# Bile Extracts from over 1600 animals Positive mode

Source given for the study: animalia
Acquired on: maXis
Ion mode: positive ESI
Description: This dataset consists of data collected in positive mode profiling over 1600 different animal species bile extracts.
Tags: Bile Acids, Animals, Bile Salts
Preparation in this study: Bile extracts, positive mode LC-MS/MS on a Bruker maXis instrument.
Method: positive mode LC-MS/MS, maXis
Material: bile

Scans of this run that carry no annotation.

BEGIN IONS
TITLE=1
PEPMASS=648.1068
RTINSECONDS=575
648.1047 100
645.4964 2
628.7586 2
335.1279 2
283.1770 2
646.5226 1
645.4370 1
645.3873 1
629.0853 1
629.4231 1
644.4773 1
646.4257 1
336.1208 1
577.4399 1
175.1320 1
END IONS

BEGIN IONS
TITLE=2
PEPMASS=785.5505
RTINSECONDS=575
785.5530 100
783.5925 4
283.2603 3
335.1246 2
783.6824 2
782.4792 1
226.9560 1
782.6160 1
173.1597 1
782.5421 1
741.1688 1
243.1818 1
717.5241 1
473.4221 1
719.5485 1
781.5245 1
781.5920 1
783.3470 1
741.0416 1
END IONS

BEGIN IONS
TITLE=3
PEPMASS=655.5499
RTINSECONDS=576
655.5484 100
653.4842 2
653.4268 1
653.5447 1
218.9182 1
473.3125 1
652.3508 1
585.4512 1
END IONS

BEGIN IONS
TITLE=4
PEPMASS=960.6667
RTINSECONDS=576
960.6702 100
421.2318 10
957.7725 3
823.6774 3
957.7164 3
226.9471 2
897.7539 2
958.7471 2
958.7924 2
923.6419 2
931.6483 2
957.6593 2
924.1409 2
958.6463 2
175.1323 2
959.0914 1
824.6905 1
924.5937 1
956.6966 1
957.6104 1
362.9318 1
958.5753 1
889.6320 1
422.2246 1
423.2442 1
924.0978 1
797.5582 1
216.9296 1
923.5992 1
302.2199 1
897.6719 1
END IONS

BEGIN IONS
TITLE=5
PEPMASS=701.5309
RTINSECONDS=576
701.5312 100
699.5732 13
419.2161 8
321.1411 7
226.9545 2
319.1322 2
698.5478 2
158.9677 1
420.2163 1
322.1465 1
146.9861 1
319.0956 1
575.3923 1
221.0533 1
END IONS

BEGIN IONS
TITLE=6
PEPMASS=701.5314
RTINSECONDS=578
701.5304 100
699.5723 8
419.2160 2
321.1452 1
226.9538 1
698.5618 1
697.5453 1
158.9691 1
END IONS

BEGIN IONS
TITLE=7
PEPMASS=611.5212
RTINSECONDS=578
611.5198 100
200.9574 2
609.5089 1
609.3848 1
609.4434 1
609.3213 1
608.4719 1
END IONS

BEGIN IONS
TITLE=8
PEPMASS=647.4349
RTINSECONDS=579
647.4344 100
645.5129 8
335.1270 7
644.5040 6
645.4531 5
628.7665 2
629.0872 2
630.9199 2
643.5084 2
175.1372 1
644.0837 1
117.0951 1
577.4589 1
336.1308 1
313.1947 1
644.7407 1
END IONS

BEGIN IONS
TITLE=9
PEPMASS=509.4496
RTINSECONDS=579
509.4491 100
507.3278 20
243.1067 2
171.0607 1
232.0760 1
507.4416 1
507.2104 1
454.2054 1
173.0549 1
507.4016 1
341.2183 1
373.2278 1
236.1828 1
321.2844 1
311.1758 1
228.2335 1
END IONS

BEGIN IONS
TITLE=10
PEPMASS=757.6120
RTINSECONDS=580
757.6160 100
755.5643 3
184.0760 2
226.9588 2
755.4569 2
226.9298 1
754.5524 1
687.5192 1
158.9739 1
335.1223 1
283.2666 1
755.8431 1
216.9294 1
423.2160 1
421.1997 1
477.3889 1
352.9114 1
631.4343 1
753.8308 1
336.1249 1
275.0921 1
319.2053 1
686.4283 1
741.5291 1
755.3873 1
134.9826 1
146.9931 1
701.5291 1
386.9585 1
619.4785 1
691.5057 1
END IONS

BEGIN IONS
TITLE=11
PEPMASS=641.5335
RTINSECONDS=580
641.5306 100
639.4088 23
639.5167 14
638.5115 6
447.2875 3
389.2514 3
200.9577 3
186.1221 2
639.2815 2
638.4689 2
313.2000 2
233.1796 2
175.1373 2
409.2624 2
117.0973 2
387.2291 2
186.0970 2
291.2166 2
421.2354 2
438.2685 2
244.1666 1
351.2182 1
371.2268 1
331.2111 1
638.6475 1
445.2818 1
405.2307 1
506.3210 1
575.4703 1
505.3114 1
457.3188 1
117.0826 1
234.1773 1
157.1217 1
401.2708 1
311.2454 1
END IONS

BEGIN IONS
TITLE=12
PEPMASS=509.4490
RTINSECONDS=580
509.4528 100
507.3214 16
256.2607 3
254.2587 3
283.2690 2
421.1945 2
325.2343 2
507.4986 1
208.8868 1
307.3055 1
171.0651 1
265.1856 1
256.2343 1
248.2445 1
421.2283 1
END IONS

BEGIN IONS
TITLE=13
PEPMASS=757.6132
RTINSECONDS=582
757.6131 100
755.5875 4
226.9523 2
158.9697 2
335.1205 1
755.4211 1
691.5092 1
216.9296 1
200.9547 1
371.2238 1
421.2373 1
753.5615 1
336.2209 1
754.5861 1
755.6981 1
365.1214 1
419.2250 1
555.4439 1
689.5611 1
619.5239 1
385.1933 1
471.3275 1
755.8327 1
283.2687 1
718.5463 1
183.1083 1
184.0781 1
241.1444 1
276.2730 1
377.2570 1
518.3134 1
420.1795 1
477.2990 1
358.3768 1
741.5386 1
299.2030 1
END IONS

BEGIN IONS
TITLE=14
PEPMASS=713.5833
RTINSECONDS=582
713.5870 100
711.8109 3
711.4757 3
711.5580 3
711.5253 2
710.7970 1
711.7321 1
421.2242 1
301.1874 1
335.2143 1
331.1855 1
577.4440 1
710.5581 1
711.1279 1
645.5525 1
528.4790 1
423.2195 1
467.4066 1
255.1576 1
587.4124 1
690.7967 1
226.9554 1
439.3438 1
END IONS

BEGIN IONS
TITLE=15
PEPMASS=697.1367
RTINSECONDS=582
563.4614 100
695.5317 63
697.1326 37
283.2630 34
693.5692 31
226.9542 30
421.2347 28
695.5863 28
694.5312 28
564.4584 26
693.5325 24
695.4888 23
186.1267 18
693.4485 16
631.3680 15
672.4531 14
233.1761 13
641.3957 13
422.2185 12
563.3789 11
677.4082 11
627.3281 11
101.0679 11
231.1601 11
422.8805 10
200.9518 10
299.1710 10
255.1629 10
257.2002 10
627.5436 9
426.9379 9
695.4346 9
205.0540 9
648.4337 9
562.5083 9
END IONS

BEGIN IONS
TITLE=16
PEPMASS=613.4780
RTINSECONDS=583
613.4778 100
611.5182 52
355.0688 7
239.0959 5
299.0533 4
285.0070 4
611.3858 3
356.0641 3
610.5139 3
167.0557 2
487.3278 2
287.0007 2
357.0669 2
610.4725 2
301.0590 2
355.0310 2
611.1893 2
286.0066 1
300.0608 1
356.0324 1
416.0416 1
240.0981 1
168.0603 1
303.0284 1
419.9646 1
419.0050 1
610.4036 1
335.1213 1
358.0663 1
241.1047 1
375.0719 1
221.0864 1
269.9656 1
282.0518 1
414.2998 1
344.9760 1
END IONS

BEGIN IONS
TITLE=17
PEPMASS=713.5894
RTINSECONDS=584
713.5869 100
711.5645 4
711.4966 4
711.8189 3
710.5381 1
461.2963 1
577.4135 1
562.3674 1
646.4418 1
421.2352 1
191.0300 1
333.2047 1
216.9255 1
645.4084 1
END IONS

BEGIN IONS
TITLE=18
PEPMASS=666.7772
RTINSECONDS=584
666.7822 100
663.4519 9
663.5454 9
648.1051 8
664.5337 8
226.9507 8
283.1778 6
158.9668 6
648.4271 6
664.4909 6
664.4579 6
663.9408 4
643.0934 4
664.1902 4
663.7778 4
663.1052 3
664.6864 3
421.2310 3
383.3161 3
445.2838 2
631.1595 2
642.7664 2
END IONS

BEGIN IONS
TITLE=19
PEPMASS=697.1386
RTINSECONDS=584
563.4591 100
697.1418 61
695.5277 52
283.2592 47
695.4702 34
564.4564 32
422.2379 27
563.4068 25
694.4644 24
284.2698 22
693.5398 22
694.5505 20
629.5482 20
693.4778 20
226.9508 19
299.1782 17
421.2285 15
565.4211 13
693.4374 13
679.6013 12
657.3988 12
562.4772 12
384.3343 11
564.3648 11
648.3962 11
694.6469 11
631.4241 10
353.0474 10
456.7844 10
569.3932 10
672.8134 10
354.8897 10
409.1952 10
672.1264 10
321.1469 10
563.3420 10
END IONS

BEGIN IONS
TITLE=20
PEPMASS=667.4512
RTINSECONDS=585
667.4509 100
648.1039 5
648.4323 3
665.5228 3
664.4429 3
283.1798 2
665.4564 2
226.9486 2
642.7628 2
648.7827 2
664.5206 2
643.1124 1
643.4330 1
664.6959 1
663.9492 1
647.7814 1
200.9589 1
665.9453 1
115.0829 1
664.1780 1
445.2652 1
133.0888 1
158.9707 1
297.1269 1
177.1080 1
647.4434 1
663.4296 1
653.4422 1
652.9156 1
END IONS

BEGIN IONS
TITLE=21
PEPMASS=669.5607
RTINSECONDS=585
669.5610 100
667.4494 74
667.7852 60
667.1163 43
666.7829 43
648.4411 4
648.1082 3
666.4542 3
648.7735 2
667.5540 2
666.4230 2
666.9964 2
668.0248 2
666.1000 2
649.0737 1
666.9418 1
226.9498 1
647.4439 1
END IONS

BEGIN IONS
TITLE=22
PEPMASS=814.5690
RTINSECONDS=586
814.5728 100
421.2272 22
685.4346 9
335.1226 8
812.6120 7
811.6442 5
811.5930 5
812.5540 5
226.9537 5
745.6328 4
812.3456 4
638.6340 4
419.2717 4
175.1360 3
404.8990 3
686.4426 3
677.4997 3
810.5535 3
785.5029 3
811.5197 3
321.1410 3
153.1425 3
487.3185 3
755.4578 3
744.5687 3
676.5609 3
812.5023 3
677.5480 2
END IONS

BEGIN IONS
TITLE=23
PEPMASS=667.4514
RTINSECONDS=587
667.4528 100
648.4385 3
665.4758 2
664.4463 2
608.3924 2
283.1720 2
648.1151 2
552.3314 1
496.2718 1
226.9507 1
665.5324 1
495.2502 1
648.7781 1
664.1811 1
665.4141 1
553.3326 1
664.5424 1
653.1410 1
647.7792 1
643.4236 1
551.3146 1
133.0909 1
647.4331 1
END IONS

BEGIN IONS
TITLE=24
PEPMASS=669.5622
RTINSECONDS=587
667.4519 100
669.5614 86
667.7869 86
667.1138 42
666.7808 38
667.5512 2
648.1084 2
667.9359 2
648.4356 2
648.7922 1
666.4559 1
667.2385 1
666.9352 1
END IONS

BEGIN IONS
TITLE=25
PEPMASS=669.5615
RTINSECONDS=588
667.4506 100
667.7853 82
669.5602 69
667.1147 30
666.7803 30
648.1069 2
667.6160 1
667.9383 1
666.6372 1
666.9413 1
648.4457 1
END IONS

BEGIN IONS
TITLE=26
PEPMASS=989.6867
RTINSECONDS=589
989.6876 100
987.7169 6
226.9516 5
685.4357 4
923.7718 4
331.2265 4
924.7680 3
158.9700 3
186.1283 3
987.6585 3
924.7259 3
985.7574 2
422.2373 2
986.6096 2
216.9176 2
685.3404 2
421.2337 2
923.7044 2
985.7170 2
157.1126 2
325.1685 2
327.2071 2
986.6823 2
987.5507 2
986.7596 2
925.6774 2
592.4724 2
659.4488 1
686.4429 1
985.6227 1
690.7449 1
95.0884 1
115.0809 1
253.1650 1
END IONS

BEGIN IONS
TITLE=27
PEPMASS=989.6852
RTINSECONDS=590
989.6849 100
923.7540 6
421.2388 5
685.4238 5
987.7120 4
924.7729 3
986.7153 3
186.1243 3
216.9144 2
226.9464 2
421.1970 2
686.4332 2
985.7046 2
987.6056 2
327.2207 2
921.7512 2
985.7650 2
331.2184 2
986.6642 2
985.6528 2
117.0858 2
855.6086 2
921.6841 2
738.4866 2
587.4688 1
311.3008 1
591.4654 1
986.5987 1
233.1828 1
273.1870 1
END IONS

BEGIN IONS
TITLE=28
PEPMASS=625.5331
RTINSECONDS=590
625.5345 100
622.0310 6
621.9978 4
623.0432 3
623.4890 2
622.9972 1
540.0025 1
443.3324 1
477.9773 1
421.2304 1
623.4270 1
226.9493 1
621.9297 1
478.9932 1
622.5105 1
457.9826 1
623.3571 1
559.4414 1
560.5257 1
475.9673 1
END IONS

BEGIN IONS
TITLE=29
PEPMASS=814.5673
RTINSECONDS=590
814.5745 100
421.2299 60
335.1271 19
153.1419 18
811.6063 15
226.9527 14
812.6298 14
686.4396 11
685.4307 11
812.3569 9
812.5439 8
748.5707 8
472.8991 7
270.9711 7
200.9566 7
299.1631 7
337.1035 7
185.1329 7
638.6253 7
321.1596 7
631.4965 7
472.9280 6
639.5646 6
294.9479 6
101.0616 6
158.9735 6
745.5939 6
419.2524 6
489.4213 5
542.8676 5
173.1385 5
811.4521 5
481.8875 5
487.4335 5
812.4805 5
END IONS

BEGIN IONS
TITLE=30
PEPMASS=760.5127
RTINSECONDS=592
757.6158 100
758.6136 48
421.2300 27
756.5898 13
757.4245 5
758.4825 5
758.4111 4
321.1387 4
757.3721 4
422.2318 4
226.9562 4
420.8860 4
101.0760 3
758.7272 3
335.1214 3
625.4440 3
184.0698 3
158.9740 3
487.3164 3
175.1259 3
409.2361 2
689.5185 2
691.5093 2
103.1319 2
100.1086 2
362.2465 2
216.9270 2
693.5245 2
284.9489 2
115.0840 2
756.4364 2
489.3277 2
559.5099 2
691.4567 2
758.3481 2
216.8775 2
END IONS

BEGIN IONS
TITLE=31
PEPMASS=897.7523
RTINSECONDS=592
897.7505 100
895.7375 27
321.2378 12
226.9542 9
615.4700 9
641.5096 9
349.2705 6
319.2134 5
894.7138 5
642.5152 4
347.2637 4
311.2906 4
577.4969 4
613.4763 4
421.1792 4
158.9691 3
322.2419 3
616.5040 3
894.6223 3
347.2354 3
826.6929 3
226.9235 3
421.2361 3
826.6425 3
639.4915 3
827.6368 3
617.5074 2
599.5117 2
107.0950 2
349.2079 2
577.4594 2
146.9767 2
151.1599 2
645.4990 2
771.5504 2
320.2097 2
END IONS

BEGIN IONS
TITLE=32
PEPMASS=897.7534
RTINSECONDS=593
897.7505 100
895.7389 23
321.2454 11
421.2362 7
226.9543 7
615.4869 7
895.6260 7
641.5079 5
319.2139 4
642.5137 4
347.2579 4
613.4849 4
616.5233 3
577.5230 3
616.4805 3
311.2951 3
894.6683 3
895.5444 3
109.1081 3
826.6516 3
158.9688 2
577.4821 2
578.5392 2
639.5099 2
895.4901 2
349.2431 2
599.5039 2
549.4639 2
339.3029 2
317.2061 2
335.1145 2
587.4315 2
362.9305 2
643.4965 2
825.6579 2
893.5970 2
END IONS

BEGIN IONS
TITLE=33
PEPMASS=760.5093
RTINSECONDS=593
757.6158 100
758.6205 53
421.2338 35
226.9545 16
756.5976 15
757.4842 9
101.0753 6
692.5057 6
757.4203 5
559.5353 5
158.9677 5
352.8988 5
421.1227 5
691.4456 5
218.9224 5
422.2216 4
693.5361 4
335.1089 4
186.1145 4
362.9191 4
691.5119 4
216.9111 3
335.1379 3
420.8817 3
693.4881 3
272.1542 3
690.5173 3
758.4736 3
226.9228 3
690.4874 3
505.6576 3
757.9427 3
352.8558 3
689.5598 3
758.4128 3
184.9849 3
END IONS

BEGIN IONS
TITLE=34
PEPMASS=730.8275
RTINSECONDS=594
686.4388 100
727.5980 78
728.6099 59
687.4429 49
421.2336 25
727.4580 23
727.4985 23
728.4714 17
685.4315 11
730.8262 10
688.4515 8
661.5210 4
727.3234 4
662.5167 4
421.1441 4
686.2716 4
711.1459 3
321.1335 3
728.3354 3
487.3688 3
702.0583 3
711.4709 3
728.9341 3
184.0748 3
189.0479 2
214.1307 2
664.4235 2
664.4610 2
158.9661 2
663.5479 2
209.1298 2
593.4450 2
101.0662 2
587.3292 2
226.9471 2
400.2486 2
END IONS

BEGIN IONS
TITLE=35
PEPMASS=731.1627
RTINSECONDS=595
728.6066 100
727.6024 80
686.4421 75
421.2318 59
729.5654 59
729.5095 41
687.4327 40
727.4751 31
728.4709 27
687.3753 14
688.4312 13
321.1441 11
661.5150 10
226.9530 9
685.4329 9
711.1335 8
422.2409 7
663.4787 7
419.2094 6
421.1638 6
685.3751 5
423.2406 5
595.4496 4
729.0007 4
679.4367 4
335.1307 4
687.2747 4
727.2913 4
686.2863 4
365.2302 4
592.5178 3
704.4470 3
587.5001 3
710.9995 3
184.0773 3
251.1484 3
END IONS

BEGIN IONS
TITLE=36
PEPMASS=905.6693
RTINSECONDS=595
905.6659 100
226.9506 13
903.7022 12
902.7581 12
902.7054 10
901.7426 9
903.6406 9
903.5655 9
421.2271 8
901.6206 5
840.6611 5
294.9463 4
430.9153 4
422.2426 4
158.9685 4
646.5037 4
841.6617 4
351.2525 3
109.1007 3
903.3949 3
362.9311 3
840.5492 3
243.9461 3
421.1594 2
241.1545 2
771.4496 2
367.2078 2
771.6586 2
902.5544 2
336.1249 2
673.5613 2
771.5959 2
507.3488 2
495.4072 2
380.2931 2
596.3174 2
END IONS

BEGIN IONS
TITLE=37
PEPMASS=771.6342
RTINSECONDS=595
771.6296 100
226.9545 15
769.5735 6
769.6152 6
158.9693 5
769.5059 4
362.9279 3
335.1112 3
375.2420 3
769.4447 2
421.1985 2
767.5173 2
701.5151 2
767.6177 2
768.5758 2
703.4954 2
101.0661 2
717.8035 2
185.1255 2
750.1631 2
516.3063 2
632.5229 2
475.3658 2
349.0894 1
768.6514 1
768.7590 1
133.0926 1
473.2571 1
621.4225 1
196.0303 1
705.5074 1
379.2016 1
509.3932 1
117.0971 1
189.1160 1
283.1531 1
END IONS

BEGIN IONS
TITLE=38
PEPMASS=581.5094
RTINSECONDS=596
581.5084 100
578.6571 2
579.4869 1
579.6601 1
211.1057 1
226.9585 1
579.3520 1
END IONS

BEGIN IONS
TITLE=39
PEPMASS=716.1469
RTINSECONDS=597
713.5884 100
714.5957 53
712.5684 12
716.1570 8
712.4962 5
579.4443 4
409.2639 4
578.4696 3
577.4816 3
197.0844 3
712.4440 2
713.3428 2
714.4024 2
601.4342 2
651.4921 2
647.5167 2
578.3730 2
335.2241 2
589.4833 2
158.9639 2
655.5831 2
321.1388 2
234.1759 2
577.1013 2
713.2642 2
233.1643 1
293.1897 1
331.2328 1
580.4388 1
462.3165 1
463.3074 1
413.2168 1
459.3294 1
668.4708 1
166.1309 1
END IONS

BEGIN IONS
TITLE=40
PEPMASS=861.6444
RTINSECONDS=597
861.6426 100
859.6755 11
857.6724 8
859.5607 5
858.6685 5
797.6499 4
859.5176 4
858.6076 2
233.1768 2
226.9483 2
198.1300 2
421.2123 2
601.4858 2
797.5866 2
311.2721 1
857.5232 1
601.4321 1
858.0901 1
216.9171 1
858.5580 1
605.4044 1
158.9618 1
335.1298 1
790.6141 1
465.4299 1
729.3915 1
727.5756 1
745.5932 1
727.4786 1
113.0958 1
207.1769 1
175.1216 1
286.1291 1
309.0684 1
352.1802 1
675.5073 1
END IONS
